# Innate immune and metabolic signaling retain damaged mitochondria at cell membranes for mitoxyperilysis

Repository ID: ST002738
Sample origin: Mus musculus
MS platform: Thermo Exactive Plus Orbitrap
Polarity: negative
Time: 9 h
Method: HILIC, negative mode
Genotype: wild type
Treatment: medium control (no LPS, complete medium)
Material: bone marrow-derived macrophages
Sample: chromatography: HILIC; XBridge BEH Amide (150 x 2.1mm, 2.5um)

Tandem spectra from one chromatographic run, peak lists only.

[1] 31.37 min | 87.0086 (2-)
#m/e	Height
87.0086	100
56.7195	10
79.3833	9
99.5812	9
56.1209	9
72.7872	9
95.8756	9
52.2629	8
65.7552	8
65.3902	8
54.5339	7

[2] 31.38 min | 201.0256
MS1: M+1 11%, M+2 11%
#m/e	Height
59.0133	100
157.0358	9
201.0257	7

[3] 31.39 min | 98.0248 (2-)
#m/e	Height
98.0248	100
71.0134	2
63.4362	1
72.0190	1
100.4463	1
65.6788	1
82.8210	1
63.1897	1
79.0964	1
78.6930	1
54.4783	1

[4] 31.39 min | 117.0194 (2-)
#m/e	Height
73.0292	100
117.0195	27
99.0088	9

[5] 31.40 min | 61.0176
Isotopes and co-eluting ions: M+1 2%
#m/e	Height
61.0176	100
60.9881	9
60.9926	4

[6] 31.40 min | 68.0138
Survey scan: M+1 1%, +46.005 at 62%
#m/e	Height
68.0138	100
50.0030	55
65.9981	3

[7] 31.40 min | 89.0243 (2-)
#m/e	Height
89.0243	100
59.0133	58
60.9926	32
97.6216	3
84.1009	2
66.1287	2

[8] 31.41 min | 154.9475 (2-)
#m/e	Height
154.9476	100
172.9583	6
111.0454	2
111.0818	2
119.3995	2
146.8412	1
78.5629	1
88.4056	1
66.3829	1
85.1659	1
93.8813	1
63.3070	1
69.9186	1

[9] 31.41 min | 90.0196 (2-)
#m/e	Height
90.0195	100
95.2938	49
91.6323	48
80.7767	47
101.0833	47
91.8841	46
74.4199	45
59.2007	44
64.5681	42
70.4004	41
87.4215	41
74.1766	41
64.1163	40
71.3996	39

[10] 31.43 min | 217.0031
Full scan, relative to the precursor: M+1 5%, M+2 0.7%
#m/e	Height
59.0133	100
174.9927	40
217.0033	8

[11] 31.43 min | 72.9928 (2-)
#m/e	Height
72.9928	100
74.6871	1
82.8534	1
76.7418	1
84.9219	1
61.3346	1
79.2671	1
83.8445	1
50.7959	1
51.3865	1

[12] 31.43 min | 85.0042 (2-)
#m/e	Height
85.0042	100
57.9929	10
80.5894	1
95.6750	1
78.3899	1
69.6594	1
76.2172	1
67.2710	1
69.3979	1
65.7998	1
94.2494	1
70.7967	1
94.2959	1
